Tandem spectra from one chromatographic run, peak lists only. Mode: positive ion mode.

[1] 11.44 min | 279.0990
mz_array: [95.005,149.023,153.956,176.985,177.000,177.980,183.042,203.999,219.057,279.095]
intensity_array: [9,32,11,25,9,21,8,7,18,100]

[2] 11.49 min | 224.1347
mz_array: [91.055,92.062,93.070,119.046,121.063,149.023,163.125,165.057,179.007,179.126]
intensity_array: [72,15,85,28,54,12,12,100,12,13]

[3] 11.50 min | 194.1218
mz_array: [89.040,90.045,105.069,106.075,107.049,133.063,135.044,136.042,167.970,194.123]
intensity_array: [11,12,40,12,46,27,100,21,14,26]

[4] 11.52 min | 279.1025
mz_array: [149.022,149.987,154.082,176.988,177.982,183.038,201.048,202.992,215.903,219.058]
intensity_array: [99,31,23,44,28,26,45,23,26,100]

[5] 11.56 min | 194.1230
mz_array: [105.070,106.069,107.050,133.064,135.043,135.068,136.050,176.071,192.137,194.121]
intensity_array: [34,12,62,23,100,10,10,10,8,23]

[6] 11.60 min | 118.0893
mz_array: [93.955,94.944,106.024,113.965,118.087]
intensity_array: [5,4,5,11,100]

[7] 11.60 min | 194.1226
mz_array: [105.071,106.991,107.049,109.099,119.054,133.067,135.044,143.977,184.120,192.138]
intensity_array: [13,8,36,10,8,32,100,11,9,11]

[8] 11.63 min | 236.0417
mz_array: [97.992,124.999,131.086,132.997,175.997,176.985,189.000,194.990,195.969,234.258]
intensity_array: [21,24,22,37,41,100,23,52,39,22]

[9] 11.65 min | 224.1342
mz_array: [79.053,81.033,91.056,92.073,93.070,121.064,165.053,165.082,166.057,178.120]
intensity_array: [13,11,59,9,69,32,100,10,11,13]

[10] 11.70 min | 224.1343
mz_array: [91.056,93.070,102.046,103.057,120.058,121.064,132.960,165.055,177.955,200.977]
intensity_array: [69,82,19,42,19,56,22,100,21,21]

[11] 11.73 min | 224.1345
mz_array: [91.054,93.072,107.047,121.067,122.066,149.026,165.054,165.084,177.953,222.111]
intensity_array: [77,65,11,35,11,22,100,17,11,12]

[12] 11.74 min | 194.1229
mz_array: [105.072,107.048,110.065,133.066,135.044,135.096,136.048,136.054,146.985,175.148]
intensity_array: [12,8,6,22,100,6,8,8,6,7]

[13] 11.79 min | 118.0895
mz_array: [116.975,117.966,118.085,118.096]
intensity_array: [6,3,100,28]

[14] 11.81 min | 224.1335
mz_array: [91.054,93.072,93.092,116.973,119.046,121.064,165.053,166.060,169.036,195.093]
intensity_array: [53,36,13,14,15,38,100,39,20,13]

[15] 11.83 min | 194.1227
mz_array: [77.038,105.073,106.076,107.049,108.054,131.084,133.065,134.066,135.044,136.043]
intensity_array: [13,27,9,100,14,8,17,11,91,14]

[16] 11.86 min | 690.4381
mz_array: [102.092,183.083,184.091,201.094,202.095,202.112,628.416,629.430,646.434,647.431]
intensity_array: [6,43,10,100,17,7,6,6,10,8]

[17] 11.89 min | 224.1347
mz_array: [91.053,91.065,93.071,121.065,121.077,165.056,166.060,169.037,196.971,214.988]
intensity_array: [67,62,50,42,24,100,20,18,29,27]

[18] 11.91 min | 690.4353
mz_array: [118.085,183.083,184.090,201.094,201.126,202.098,203.089,628.406,629.425,646.439]
intensity_array: [8,18,5,100,5,22,6,6,4,8]

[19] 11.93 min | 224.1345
mz_array: [91.055,91.063,93.069,93.077,102.081,119.051,121.066,149.021,165.055,166.055]
intensity_array: [65,22,71,21,12,17,65,12,100,16]

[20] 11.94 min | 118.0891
mz_array: [76.934,90.952,96.033,99.017,103.064,106.016,106.142,111.983,113.972,118.087]
intensity_array: [9,9,12,9,9,13,4,7,25,100]

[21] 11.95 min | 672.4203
mz_array: [118.085,488.256,610.373,610.397,610.416,611.408,628.415,628.465,629.419,629.447]
intensity_array: [10,15,12,31,24,32,100,18,42,15]

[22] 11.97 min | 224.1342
mz_array: [79.053,89.036,91.054,93.070,103.054,119.051,121.066,165.056,166.060,200.976]
intensity_array: [21,15,31,79,24,14,45,100,15,18]

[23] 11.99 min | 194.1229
mz_array: [105.069,107.050,107.061,107.075,108.054,133.070,135.044,135.059,136.056,192.142]
intensity_array: [27,64,19,14,15,21,100,31,13,25]

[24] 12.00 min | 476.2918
mz_array: [98.985,222.125,230.961,281.824,304.884,312.047,335.258,336.258,339.686,411.911]
intensity_array: [19,22,20,20,27,19,100,35,21,20]

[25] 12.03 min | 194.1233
mz_array: [89.036,105.070,107.050,125.002,133.063,134.069,135.044,136.047,192.133,192.144]
intensity_array: [19,33,41,10,37,16,100,12,11,14]

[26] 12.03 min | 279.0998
mz_array: [132.994,149.022,153.956,176.985,179.002,195.989,196.001,202.999,219.059,230.866]
intensity_array: [20,100,31,74,18,20,19,35,87,20]

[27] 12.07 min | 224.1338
mz_array: [79.053,91.054,93.073,94.073,121.065,122.070,148.962,165.056,166.058,224.131]
intensity_array: [19,46,48,13,51,14,12,100,21,96]

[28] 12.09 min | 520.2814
mz_array: [88.040,98.984,184.072,260.052,261.216,262.222,335.258,336.264,337.271,503.139]
intensity_array: [13,20,14,15,13,23,100,21,11,12]

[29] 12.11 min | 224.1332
mz_array: [91.056,92.062,93.069,119.059,120.055,121.067,122.066,148.956,165.055,166.057]
intensity_array: [38,9,55,10,14,30,10,11,100,12]

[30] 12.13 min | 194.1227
mz_array: [105.071,107.000,107.049,125.008,125.963,133.066,135.043,136.048,192.135,194.121]
intensity_array: [17,9,51,11,10,21,100,12,19,66]

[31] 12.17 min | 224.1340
mz_array: [91.054,92.058,93.071,103.056,119.047,121.064,132.963,135.039,165.054,200.977]
intensity_array: [52,22,66,12,18,34,12,14,100,10]

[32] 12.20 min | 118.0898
mz_array: [76.931,83.935,86.019,91.056,105.014,105.041,105.069,109.014,118.087]
intensity_array: [6,7,5,5,2,8,4,6,100]

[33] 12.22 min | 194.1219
mz_array: [89.039,90.046,94.068,107.047,124.994,133.065,135.045,136.046,192.136,194.121]
intensity_array: [6,7,5,15,5,17,100,15,5,16]

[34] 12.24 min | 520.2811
mz_array: [88.039,98.984,184.074,260.057,261.223,335.262,336.271,415.204,415.227,476.330]
intensity_array: [18,23,30,13,31,100,20,11,30,22]

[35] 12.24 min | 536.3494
mz_array: [105.113,125.000,184.074,201.091,286.811,335.262,518.307,518.323,519.326,534.327]
intensity_array: [7,5,100,6,7,7,23,33,14,11]

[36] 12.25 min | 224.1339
mz_array: [91.054,91.075,93.070,119.051,121.065,121.084,132.958,165.055,165.068,166.055]
intensity_array: [53,7,58,12,35,10,11,100,23,10]

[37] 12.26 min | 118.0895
mz_array: [96.009,96.952,102.056]
intensity_array: [100,50,69]

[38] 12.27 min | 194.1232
mz_array: [105.070,107.049,108.052,133.068,133.071,135.044,135.059,136.050,167.972,194.121]
intensity_array: [13,48,14,20,19,100,40,13,10,52]

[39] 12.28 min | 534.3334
mz_array: [86.094,125.003,140.071,184.074,184.110,185.077,299.831,516.312,518.323,518.349]
intensity_array: [7,8,8,100,11,12,7,12,42,8]

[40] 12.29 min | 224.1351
mz_array: [79.055,91.054,91.068,93.070,121.064,163.041,165.055,166.056,177.960,179.978]
intensity_array: [12,55,11,65,26,13,100,11,10,10]

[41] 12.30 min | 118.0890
mz_array: [83.018,94.941,99.923,105.047,112.051,113.967,114.044,115.035,118.086]
intensity_array: [6,5,1,4,5,10,8,5,100]

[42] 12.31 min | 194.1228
mz_array: [105.070,107.052,123.049,133.065,135.045,135.073,136.048,138.072,149.972,177.986]
intensity_array: [16,49,6,13,100,6,29,7,7,7]

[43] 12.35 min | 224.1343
mz_array: [79.054,91.054,93.069,93.080,119.050,121.065,148.962,149.026,165.055,178.121]
intensity_array: [12,54,71,14,14,51,13,20,100,12]

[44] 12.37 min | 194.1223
mz_array: [85.942,89.048,105.072,107.052,133.066,135.045,138.067,148.990,176.071,186.961]
intensity_array: [9,8,30,36,50,100,16,12,7,10]

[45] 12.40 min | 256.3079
mz_array: [116.070,117.958,141.999,144.179,148.978,174.987,176.986,195.016,210.922,239.142]
intensity_array: [19,19,19,100,21,31,27,27,55,23]

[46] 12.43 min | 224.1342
mz_array: [79.053,91.054,93.068,93.080,102.942,103.056,121.066,149.023,159.967,165.055]
intensity_array: [11,53,62,12,13,13,57,100,10,36]

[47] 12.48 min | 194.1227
mz_array: [89.040,92.903,105.071,107.051,133.064,133.079,135.045,136.049,161.079,165.015]
intensity_array: [9,8,20,26,20,6,100,10,5,11]

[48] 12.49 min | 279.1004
mz_array: [128.061,141.009,148.987,149.024,171.037,173.052,176.985,183.037,219.056,220.058]
intensity_array: [22,24,23,49,22,32,85,24,100,23]

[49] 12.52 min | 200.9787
mz_array: [84.961,131.971,132.991,142.975,150.987,162.971,173.986,176.980,176.989,177.994]
intensity_array: [100,69,89,33,47,31,39,37,47,31]

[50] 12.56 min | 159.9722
mz_array: [84.960,84.972,102.970,117.964,132.994,133.973,135.988,148.959,150.976,153.013]
intensity_array: [39,29,37,42,29,34,23,100,24,28]

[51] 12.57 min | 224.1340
mz_array: [91.055,93.069,94.094,103.052,121.068,131.978,132.968,135.972,165.056,166.057]
intensity_array: [54,56,9,13,54,12,18,10,100,27]

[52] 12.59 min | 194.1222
mz_array: [79.057,79.064,89.038,107.049,107.060,133.065,134.072,135.044,160.113,194.120]
intensity_array: [7,7,13,41,14,25,8,100,7,44]

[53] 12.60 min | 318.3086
mz_array: [226.896,233.039,252.262,264.270,270.275,274.854,282.279,283.285,300.292,300.311]
intensity_array: [9,9,12,18,22,8,100,16,74,13]

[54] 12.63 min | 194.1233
mz_array: [89.057,89.072,103.955,105.070,107.051,133.067,134.079,135.043,136.048,194.119]
intensity_array: [11,7,7,46,100,27,7,78,18,37]

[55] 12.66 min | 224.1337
mz_array: [91.054,93.072,94.066,120.057,121.066,132.967,165.055,166.064,201.975,224.130]
intensity_array: [99,60,15,15,63,14,100,16,22,63]

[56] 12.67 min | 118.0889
mz_array: [70.976,76.930,105.124,110.988,118.086]
intensity_array: [3,8,5,14,100]

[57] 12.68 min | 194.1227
mz_array: [90.042,105.068,107.049,133.068,135.045,135.070,136.047,138.068,176.071,194.120]
intensity_array: [9,11,41,20,100,7,20,7,9,30]

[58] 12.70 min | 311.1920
mz_array: [149.027,175.994,209.119,219.968,224.883,237.112,247.059,255.119,270.917,271.134]
intensity_array: [31,24,75,23,25,100,21,47,31,22]

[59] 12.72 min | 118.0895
mz_array: [88.907,101.954,111.030,115.964,118.087]
intensity_array: [8,9,9,5,100]

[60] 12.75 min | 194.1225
mz_array: [89.039,92.902,105.069,107.049,133.064,135.047,136.047,138.069,176.074,194.119]
intensity_array: [18,24,17,69,38,100,26,27,20,75]
